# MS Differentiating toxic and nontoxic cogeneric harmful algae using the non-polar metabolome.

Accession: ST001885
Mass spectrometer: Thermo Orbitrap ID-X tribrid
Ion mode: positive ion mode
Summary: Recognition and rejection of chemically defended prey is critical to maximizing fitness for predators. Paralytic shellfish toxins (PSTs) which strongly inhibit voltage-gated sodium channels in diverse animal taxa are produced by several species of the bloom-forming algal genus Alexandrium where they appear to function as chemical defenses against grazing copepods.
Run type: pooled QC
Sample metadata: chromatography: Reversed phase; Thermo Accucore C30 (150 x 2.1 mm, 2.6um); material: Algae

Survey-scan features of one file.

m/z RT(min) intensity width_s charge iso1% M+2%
575.503 5.87 7.1e5 4 1 36 -
638.572 5.87 6.6e5 4 1 33 -
545.454 5.87 6.2e5 5 1 47 -
507.525 5.88 5.9e5 6 1 36 -
636.556 5.93 1.3e6 4 1 44 10
1083.287 5.95 1.1e6 4 1 78 64
1084.307 5.95 7.1e5 4 1 77 61
762.603 5.97 9.0e5 4 1 50 16
958.771 5.98 2.5e6 5 1 66 20
916.724 5.98 1.3e6 5 1 62 18
893.648 5.98 6.2e5 5 1 56 20
972.786 5.99 1.6e6 4 1 65 23
436.342 5.99 1.4e6 45 - - -
888.693 5.99 1.3e6 5 1 57 24
660.556 6.02 9.9e5 5 1 40 9
629.550 6.03 1.2e6 5 1 43 10
351.253 6.04 6.0e5 4 1 28 -
1056.276 6.05 2.0e6 8 1 93 65
1084.838 6.06 1.0e6 5 1 69 24
892.666 6.08 5.8e5 13 1 61 -
996.786 6.08 5.7e5 5 1 61 23
1022.802 6.09 3.9e6 5 1 75 23
938.708 6.09 3.5e6 6 1 64 17
966.739 6.09 3.2e6 6 1 66 20
943.663 6.09 1.4e6 5 1 63 19
614.514 6.09 7.7e5 5 1 44 10
982.771 6.09 7.6e5 6 1 63 15
642.546 6.09 6.4e5 6 1 50 13
923.637 6.10 5.6e5 12 - - -
1280.075 6.13 1.0e6 4 1 91 40
716.655 6.13 5.7e5 4 1 35 -
918.682 6.14 1.0e6 14 1 65 -
610.541 6.14 8.1e5 7 1 39 -
590.548 6.14 7.6e5 4 1 40 -
946.713 6.15 7.7e5 11 1 70 -
832.607 6.17 1.1e6 6 1 48 -
820.607 6.18 6.9e5 5 1 47 -
989.561 6.19 1.2e6 5 1 70 26
565.567 6.20 4.2e6 5 1 42 9
666.687 6.20 3.5e6 5 1 46 9
652.672 6.20 3.1e6 5 1 48 10
610.625 6.20 1.3e6 6 1 42 7
907.522 6.20 1.3e6 4 1 54 18
1404.913 6.20 8.6e5 4 1 76 37
891.527 6.20 6.2e5 4 1 60 21
966.572 6.21 3.0e6 4 - - -
636.556 6.21 1.4e6 4 1 47 10
830.687 6.21 1.0e6 4 1 47 14
952.724 6.21 9.3e5 6 1 63 -
844.703 6.21 6.5e5 4 1 65 -
760.609 6.22 7.8e5 4 1 46 55
980.755 6.22 7.4e5 5 1 74 -
1046.744 6.22 6.9e5 19 1 78 -
957.679 6.22 6.1e5 6 1 58 -
910.713 6.24 1.6e6 6 1 68 18
1322.395 6.25 1.8e6 5 1 130 -
1321.375 6.26 1.2e6 4 1 102 -
1066.722 6.26 7.1e5 6 1 69 23
1074.833 6.27 6.2e5 4 1 65 26
1060.818 6.28 9.8e5 4 1 80 24
1018.771 6.28 5.6e5 4 1 65 28
990.739 6.29 8.5e5 4 1 56 -
714.603 6.30 8.4e5 2 - - -
925.488 6.32 2.0e6 4 1 81 38
959.493 6.32 1.4e6 5 1 83 50
712.588 6.32 1.3e6 5 1 42 -
810.625 6.32 9.8e5 4 1 58 -
965.481 6.32 6.9e5 5 1 66 32
1030.603 6.32 6.9e5 4 1 81 50
691.527 6.32 2.6e6 6 1 53 13
914.708 6.32 1.8e6 5 1 55 -
998.802 6.32 1.4e6 4 1 66 23
894.718 6.32 7.6e5 4 1 58 23
838.656 6.32 6.3e5 4 1 41 -
908.755 6.33 3.4e6 4 1 50 19
984.786 6.33 2.4e6 5 1 61 22
838.677 6.33 2.1e6 4 1 55 18
922.771 6.33 2.0e6 4 1 64 19
866.708 6.33 1.5e6 4 1 61 17
942.739 6.33 1.1e6 5 1 73 20
880.703 6.33 1.0e6 6 1 72 -
940.723 6.33 8.6e5 3 1 66 -
1010.801 6.33 8.1e5 3 1 96 39
644.561 6.34 2.0e6 4 1 36 9
714.603 6.34 1.3e6 4 1 52 14
900.729 6.34 1.3e6 4 1 63 18
660.556 6.35 1.0e6 5 1 52 10
966.739 6.35 8.8e5 5 1 73 -
906.718 6.35 7.3e5 6 - - -
1008.786 6.36 1.9e6 4 1 63 -
938.708 6.36 1.3e6 5 1 73 -
1022.802 6.36 1.2e6 4 1 69 -
480.514 6.37 8.0e5 5 1 33 -
1034.802 6.38 1.3e6 4 1 69 -
964.724 6.38 1.1e6 5 1 61 -
747.625 6.38 1.0e6 5 1 42 10
1048.818 6.38 9.3e5 4 1 62 25
992.755 6.38 6.5e5 4 1 63 -
672.593 6.39 8.6e5 5 1 47 -
906.661 6.40 3.2e6 4 1 65 22
883.585 6.40 1.4e6 4 1 56 18
866.630 6.40 8.7e5 4 1 60 -
948.708 6.40 7.7e5 4 1 68 -
1166.787 6.40 7.1e5 4 1 75 38
1022.744 6.40 6.0e5 16 1 71 -
842.687 6.40 5.8e5 6 1 51 -
1054.684 6.41 2.4e6 4 1 78 24
1068.700 6.41 1.7e6 4 1 86 33
966.572 6.41 1.1e6 5 - - -
970.580 6.41 7.4e5 4 1 45 -
989.561 6.41 6.0e5 4 1 74 -
1070.823 6.42 1.0e6 4 1 73 23
911.745 6.42 6.6e5 4 1 77 19
1092.738 6.43 2.6e6 3 1 57 15
1158.306 6.43 6.9e5 4 1 71 50
852.692 6.44 8.9e5 4 1 59 -
762.709 6.44 7.9e5 4 1 60 -
857.648 6.44 6.5e5 4 1 61 -
1158.326 6.44 6.4e5 3 1 111 89
880.724 6.44 6.1e5 4 1 56 -
1157.306 6.44 5.8e5 7 - - -
859.252 6.44 3.8e6 3 1 64 46
860.272 6.44 2.1e6 4 1 68 43
697.586 6.44 1.3e6 3 1 41 -
878.708 6.44 9.9e5 4 1 48 -
854.630 6.44 8.9e5 5 1 60 -
720.662 6.44 6.8e5 4 1 47 -
1380.913 6.44 6.6e5 4 1 84 33
883.664 6.44 6.5e5 4 1 53 -
788.724 6.44 6.1e5 4 1 55 -
746.677 6.44 6.1e5 5 1 65 -
1160.003 6.45 3.8e6 3 1 65 33
675.604 6.45 2.8e6 5 1 44 12
723.601 6.45 1.1e6 3 1 58 -
1094.753 6.45 7.5e5 3 1 70 -
659.483 6.45 6.2e5 3 1 33 -
591.496 6.46 4.6e6 4 1 39 5
701.619 6.46 2.4e6 4 1 58 14
960.786 6.46 7.7e5 4 1 68 -
586.541 6.47 3.5e6 4 1 45 8
1181.063 6.47 2.2e6 3 1 69 40
890.708 6.47 1.8e6 3 1 64 11
872.698 6.47 1.3e6 5 1 56 14
371.316 6.47 1.3e6 24 - - -
920.698 6.47 1.2e6 14 1 71 -
551.503 6.47 9.8e5 4 1 48 -
1155.047 6.47 7.9e5 3 1 71 41
1066.755 6.47 6.3e5 4 1 76 32
313.274 6.48 1.0e6 4 1 28 -
878.687 6.48 9.9e5 6 - - -
564.644 6.48 7.0e5 4 1 36 -
577.519 6.49 3.0e6 4 1 41 10
610.661 6.49 2.9e6 5 1 36 -
922.714 6.49 2.6e6 13 1 56 -
1207.079 6.49 2.5e6 3 1 80 38
896.698 6.49 9.0e5 6 1 60 -
1104.063 6.49 8.6e5 2 1 63 -
916.724 6.49 8.5e5 4 - - -
542.514 6.49 8.2e5 4 1 34 -
339.289 6.49 7.4e5 4 - - -
640.588 6.49 7.0e5 3 1 46 -
596.645 6.50 4.6e6 4 1 37 9
743.559 6.50 2.7e6 4 1 52 12
940.723 6.50 1.8e6 4 1 86 -
902.687 6.50 1.3e6 14 1 52 -
1010.802 6.50 8.9e5 4 1 77 -
525.488 6.50 7.8e5 4 1 55 -
685.499 6.50 7.7e5 4 1 40 -
1338.081 6.50 6.8e5 3 1 78 -
535.556 6.51 1.3e6 4 1 46 -
648.593 6.51 1.2e6 4 1 43 -
736.609 6.51 7.9e5 4 1 52 -
950.745 6.51 6.2e5 13 - - -
638.572 6.52 4.2e6 4 1 40 8
643.527 6.52 1.1e6 4 1 48 -
1238.050 6.52 1.0e6 3 1 87 48
748.567 6.52 9.9e5 8 1 53 25
903.563 6.52 8.5e5 3 1 68 -
622.661 6.52 6.0e5 4 - - -
838.677 6.52 5.6e5 4 1 62 -
1024.818 6.52 5.5e5 5 1 88 -
954.718 6.53 6.0e5 5 - - -
662.572 6.54 2.4e6 4 1 45 12
895.621 6.54 1.8e6 4 1 61 30
918.698 6.54 1.6e6 4 1 54 -
864.693 6.54 9.9e5 6 1 70 -
856.703 6.54 7.9e5 4 1 61 -
769.574 6.54 7.5e5 4 1 57 -
934.770 6.54 7.4e5 4 1 57 22
877.675 6.54 6.9e5 15 - - -
881.627 6.54 5.6e5 4 1 52 -
1397.415 6.55 2.1e6 3 1 97 69
1395.394 6.55 1.4e6 4 1 94 97
1254.866 6.55 1.4e6 4 1 94 41
1396.414 6.56 1.4e6 4 - - -
1355.806 6.56 8.2e5 4 1 102 23
885.601 6.57 3.1e6 4 1 66 20
950.723 6.57 3.0e6 3 1 63 25
964.739 6.57 1.8e6 3 1 62 -
826.713 6.57 1.3e6 4 1 74 -
840.672 6.57 1.0e6 4 1 61 -
1372.832 6.57 1.0e6 4 1 74 32
852.671 6.57 7.8e5 4 - - -
1070.328 6.57 6.8e5 3 1 91 67
907.656 6.57 6.5e5 3 - - -
868.645 6.58 1.6e6 3 1 66 18
892.645 6.58 1.4e6 3 1 70 20
675.604 6.58 7.7e5 3 - - -
726.640 6.59 1.2e6 3 1 61 -
1142.786 6.59 7.5e5 4 1 72 -
977.684 6.59 6.2e5 6 1 81 -
1000.818 6.60 4.5e6 3 1 64 24
804.614 6.60 3.9e6 3 1 58 18
944.755 6.60 2.1e6 3 1 68 -
703.564 6.60 1.1e6 3 1 49 -
942.739 6.60 7.7e5 13 1 52 -
762.625 6.60 7.7e5 6 1 46 -
857.649 6.60 6.9e5 4 - - -
832.645 6.60 6.7e5 3 1 67 -
921.679 6.61 1.3e6 3 1 60 -
1012.818 6.61 5.5e5 7 1 64 -
800.604 6.62 3.0e6 6 1 53 13
814.619 6.62 2.4e6 2 1 56 15
568.530 6.62 2.2e6 4 1 42 -
596.561 6.62 1.3e6 4 1 40 -
750.559 6.62 9.1e5 13 1 47 -
772.573 6.62 6.9e5 7 - - -
948.728 6.62 6.9e5 4 - - -
764.575 6.62 6.2e5 13 1 60 -
551.503 6.63 2.6e6 4 1 33 -
886.713 6.63 2.4e6 4 1 64 17
638.608 6.63 1.7e6 4 1 40 -
928.760 6.63 1.5e6 3 1 69 -
652.624 6.63 8.4e5 5 1 40 -
748.567 6.63 8.2e5 5 1 69 27
786.588 6.63 7.3e5 4 1 62 -
573.486 6.63 6.0e5 3 1 39 -
903.563 6.63 6.0e5 6 - - -
971.695 6.64 1.9e6 3 1 71 35
1194.785 6.64 1.5e6 4 1 81 39
1020.786 6.65 1.7e6 3 1 71 -
1369.821 6.65 1.5e6 3 1 78 36
822.682 6.65 1.4e6 3 1 46 -
998.714 6.65 7.1e5 2 - - -
997.710 6.65 6.2e5 3 - - -
1200.901 6.65 5.9e5 3 1 69 31
883.642 6.65 5.8e5 3 1 67 -
1076.849 6.66 3.9e6 3 1 68 31
798.640 6.66 3.4e6 4 1 57 16
1386.847 6.66 1.5e6 3 1 60 25
1582.138 6.66 1.4e6 3 1 111 53
1097.759 6.66 1.2e6 2 - - -
854.687 6.66 1.0e6 6 1 50 -
1250.917 6.66 8.0e5 4 1 106 35
998.744 6.66 6.0e5 9 1 60 -
878.687 6.67 3.7e6 7 1 60 16
972.729 6.67 3.5e6 9 1 71 21
946.713 6.67 2.0e6 16 1 59 -
906.718 6.67 2.0e6 10 1 71 21
876.672 6.67 1.2e6 15 - - -
920.698 6.67 9.1e5 6 - - -
1599.084 6.67 9.0e5 4 1 101 77
932.734 6.67 8.8e5 3 - - -
862.713 6.67 8.2e5 3 1 71 -
906.776 6.67 8.1e5 3 1 61 -
618.525 6.67 7.8e5 3 - - -
1092.771 6.67 5.9e5 3 1 66 -
1099.709 6.67 1.7e6 3 1 69 18
925.732 6.67 1.1e6 13 - - -
688.588 6.67 8.1e5 5 1 43 -
974.781 6.67 6.6e5 5 1 72 -
818.630 6.67 5.5e5 4 - - -
1204.314 6.68 4.2e6 5 1 104 92
904.703 6.68 3.2e6 12 1 61 -
956.734 6.68 1.9e6 17 1 76 22
1120.769 6.68 1.6e6 4 1 70 -
598.577 6.68 1.4e6 3 1 57 -
898.714 6.68 1.3e6 10 1 71 62
928.702 6.68 1.1e6 6 - - -
740.640 6.68 8.8e5 3 1 52 -
1470.434 6.68 6.4e5 3 - - -
934.692 6.69 3.3e6 3 1 69 21
910.692 6.69 2.3e6 3 1 71 -
976.739 6.69 2.3e6 3 1 67 -
933.270 6.69 1.5e6 2 - - -
934.271 6.69 1.5e6 2 1 52 -
911.617 6.69 1.4e6 3 - - -
990.755 6.69 1.4e6 3 1 87 -
887.616 6.69 1.3e6 3 1 65 -
1471.435 6.69 1.0e6 2 1 107 90
967.758 6.69 1.0e6 2 - - -
1514.480 6.69 1.0e6 3 1 65 -
934.291 6.69 8.7e5 3 - - -
1469.413 6.69 8.3e5 3 1 101 -
806.687 6.69 7.4e5 4 - - -
1512.480 6.69 7.1e5 2 - - -
807.691 6.69 6.2e5 3 - - -
842.630 6.69 5.6e5 3 - - -
894.661 6.70 2.4e6 3 1 62 -
952.739 6.70 2.2e6 3 - - -
949.732 6.70 1.8e6 8 1 29 -
872.698 6.70 1.6e6 7 1 64 -
954.718 6.70 1.2e6 7 1 63 -
766.656 6.70 7.3e5 3 1 54 -
930.718 6.71 1.7e6 7 - - -
994.723 6.71 9.5e5 4 1 67 -
929.706 6.71 6.5e5 11 - - -
976.757 6.71 5.6e5 8 - - -
806.630 6.72 2.4e6 3 1 80 -
782.645 6.72 1.0e6 4 1 72 20
1138.834 6.72 9.0e5 3 1 86 37
1802.359 6.72 6.9e5 2 1 83 -
742.598 6.72 6.7e5 4 1 70 -
856.645 6.73 1.1e6 5 - - -
1289.864 6.73 1.0e6 3 1 87 -
1824.450 6.73 8.2e5 2 1 141 -
1801.296 6.73 6.7e5 2 - - -
936.786 6.74 4.7e6 4 1 71 23
593.598 6.74 4.1e6 3 1 44 -
950.802 6.74 3.8e6 3 1 58 29
948.729 6.74 2.7e6 8 - - -
680.703 6.74 2.7e6 3 1 64 -
694.719 6.74 2.6e6 3 1 54 -
1761.403 6.74 1.7e6 2 1 98 65
173.448 6.74 9.8e5 8 - - -
1122.785 6.74 8.3e5 3 1 55 -
1144.347 6.74 7.8e5 4 1 94 52
1190.917 6.74 7.8e5 8 - - -
1026.775 6.74 7.6e5 3 1 75 -
1048.821 6.74 7.4e5 3 - - -
974.673 6.74 6.2e5 4 1 89 -
1118.787 6.75 2.8e6 3 1 82 41
1787.418 6.75 1.3e6 3 1 127 70
968.757 6.75 1.0e6 7 - - -
664.588 6.75 8.6e5 3 1 57 -
1047.818 6.75 6.4e5 4 - - -
1150.885 6.75 6.4e5 4 1 95 -
962.802 6.76 4.4e6 4 1 76 19
812.698 6.76 3.1e6 4 1 53 22
910.693 6.76 3.0e6 3 1 77 -
976.818 6.76 2.9e6 5 1 64 30
804.672 6.76 1.1e6 8 1 38 -
1777.355 6.76 8.6e5 3 1 97 49
876.672 6.76 7.8e5 3 - - -
887.616 6.77 2.8e6 3 1 73 21
1382.929 6.77 1.8e6 3 1 72 42
802.656 6.77 7.8e5 4 1 32 -
1018.807 6.77 6.8e5 4 - - -
966.755 6.78 3.8e6 4 1 86 -
900.729 6.78 3.5e6 4 1 78 16
870.661 6.78 2.3e6 4 1 78 -
906.740 6.78 1.5e6 4 1 59 64
880.724 6.78 1.3e6 3 1 46 -
1854.281 6.78 9.4e5 2 - - -
1797.304 6.78 9.0e5 2 1 143 109
1332.913 6.78 8.9e5 8 1 73 47
844.645 6.78 8.1e5 3 - - -
740.641 6.78 7.5e5 5 - - -
1544.431 6.78 6.8e5 3 1 98 74
1282.898 6.78 5.6e5 3 - - -
918.740 6.79 4.0e6 3 1 65 21
833.649 6.79 2.8e6 4 1 31 -
1847.319 6.79 2.6e6 3 1 153 101
880.703 6.79 2.4e6 8 1 81 -
978.755 6.79 2.3e6 4 1 99 -
988.818 6.79 2.0e6 4 1 72 26
992.770 6.79 1.5e6 4 1 70 -
1014.833 6.79 1.5e6 4 - - -
988.739 6.79 1.4e6 4 1 77 -
1586.499 6.79 1.3e6 3 1 119 -
896.677 6.79 1.2e6 8 1 86 -
886.680 6.79 1.2e6 3 - - -
876.729 6.79 1.1e6 4 - - -
1193.937 6.79 1.1e6 3 - - -
857.706 6.79 1.1e6 7 - - -
173.449 6.79 1.1e6 11 - - -
913.632 6.79 8.5e5 4 1 49 -
950.781 6.79 7.8e5 4 1 50 -
766.656 6.79 7.5e5 4 - - -
1543.432 6.79 6.2e5 3 1 117 108
767.659 6.79 6.2e5 3 - - -
924.766 6.79 6.1e5 6 1 37 -
1823.319 6.79 6.0e5 3 1 157 -
974.745 6.80 3.3e6 7 1 57 -
959.687 6.80 2.1e6 4 1 56 -
508.545 6.80 1.3e6 3 - - -
1192.933 6.80 8.8e5 3 - - -
975.727 6.80 8.7e5 3 - - -
1028.849 6.80 7.6e5 4 1 75 -
974.723 6.80 6.8e5 3 - - -
1852.275 6.80 5.8e5 3 - - -
926.745 6.81 4.1e6 4 1 70 23
944.755 6.81 2.1e6 4 1 76 28
914.746 6.81 1.8e6 2 1 88 51
848.698 6.81 7.4e5 5 1 76 -
792.606 6.81 5.8e5 4 - - -
953.605 6.81 5.7e5 4 1 71 -
906.719 6.82 4.7e6 6 1 70 -
1170.818 6.82 3.1e6 3 1 88 36
976.760 6.82 2.2e6 3 1 69 -
